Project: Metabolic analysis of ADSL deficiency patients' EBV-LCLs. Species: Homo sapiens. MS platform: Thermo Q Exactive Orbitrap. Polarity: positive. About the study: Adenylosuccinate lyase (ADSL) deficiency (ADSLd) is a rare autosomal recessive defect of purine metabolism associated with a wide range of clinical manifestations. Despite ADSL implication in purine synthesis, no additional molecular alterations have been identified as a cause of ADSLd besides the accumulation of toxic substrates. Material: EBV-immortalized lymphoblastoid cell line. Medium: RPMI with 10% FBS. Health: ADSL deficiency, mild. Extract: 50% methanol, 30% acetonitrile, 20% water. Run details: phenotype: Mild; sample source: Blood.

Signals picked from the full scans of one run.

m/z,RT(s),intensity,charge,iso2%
168.946,523,3.7e5,-,-
180.087,523,1.4e5,-,-
372.186,523,9.8e4,-,-
245.063,523,8.9e4,-,-
86.060,524,5.8e5,-,-
98.984,524,3.0e5,-,-
240.108,524,2.0e5,-,-
416.212,524,7.8e4,-,-
114.091,526,9.8e5,-,-
105.042,526,3.4e5,-,-
263.074,526,1.7e5,-,-
156.138,526,1.5e5,-,-
309.204,526,1.3e5,-,-
190.050,526,1.2e5,-,-
237.911,526,1.1e5,-,-
87.092,526,9.0e4,-,-
124.076,526,8.7e4,-,-
140.070,526,8.5e4,-,-
188.128,526,8.0e4,-,-
202.922,527,1.2e5,-,-
264.159,527,9.6e4,-,-
401.248,527,8.7e4,-,-
296.052,528,1.4e5,-,-
181.122,528,9.4e4,-,-
212.081,531,1.1e5,-,-
105.954,531,1.0e5,-,-
158.173,531,9.6e4,-,-
188.958,531,8.4e4,-,-
217.118,533,1.1e5,-,-
159.157,533,1.0e5,-,-
172.153,534,7.8e4,-,-
98.984,536,2.8e5,-,-
114.091,537,9.7e5,-,-
111.067,537,3.5e5,-,-
262.129,537,1.3e5,-,-
109.076,537,1.3e5,-,-
204.022,537,8.7e4,-,-
344.035,538,2.1e5,-,-
269.994,538,1.6e5,-,-
200.128,538,9.9e4,-,-
164.029,540,4.6e5,-,-
139.050,540,1.9e5,-,-
305.069,540,1.2e5,-,-
188.128,540,1.0e5,-,-
288.253,540,9.3e4,-,-
252.048,540,8.2e4,-,-
158.154,541,8.3e5,-,-
375.117,541,1.5e5,-,-
206.140,541,1.4e5,-,-
112.076,541,1.0e5,-,-
220.118,541,1.0e5,-,-
218.102,541,9.9e4,-,-
171.120,541,9.5e4,-,-
101.107,541,8.6e4,-,-
337.177,541,8.4e4,-,-
118.091,541,8.2e4,-,-
212.013,541,7.9e4,-,-
385.129,542,7.7e5,1,-
74.060,542,6.0e5,-,-
311.026,542,1.9e5,-,-
245.149,542,1.8e5,-,-
170.129,542,1.3e5,-,-
246.133,542,1.3e5,-,-
122.070,542,9.0e4,-,-
268.154,542,8.8e4,-,-
163.054,542,8.5e4,-,-
292.102,542,8.4e4,-,-
298.097,542,8.1e4,-,-
216.066,543,8.5e5,1,-
235.080,543,8.5e5,-,-
275.103,543,4.2e5,-,-
274.092,543,2.1e5,-,-
427.154,543,1.3e5,-,-
596.216,543,1.2e5,-,-
258.110,545,3.5e5,-,-
211.012,545,2.9e5,-,-
193.095,545,2.6e5,-,-
339.621,545,1.9e5,-,-
310.113,545,1.8e5,-,-
229.118,545,1.7e5,-,-
236.073,546,5.3e5,-,-
129.066,546,4.4e5,-,-
195.088,546,4.2e5,-,-
158.081,546,2.6e5,-,-
161.092,546,2.3e5,-,-
125.107,546,2.3e5,-,-
187.108,546,2.3e5,-,-
209.978,546,2.1e5,-,-
216.123,546,1.3e5,-,-
528.070,546,1.3e5,-,-
203.103,546,1.2e5,-,-
463.979,546,1.2e5,-,-
110.060,546,1.2e5,-,-
168.077,546,1.2e5,-,-
212.179,546,1.2e5,-,-
72.081,546,1.0e5,-,-
146.092,546,9.9e4,-,-
126.091,546,9.7e4,-,-
98.060,546,9.4e4,-,-
71.073,546,8.1e4,-,-
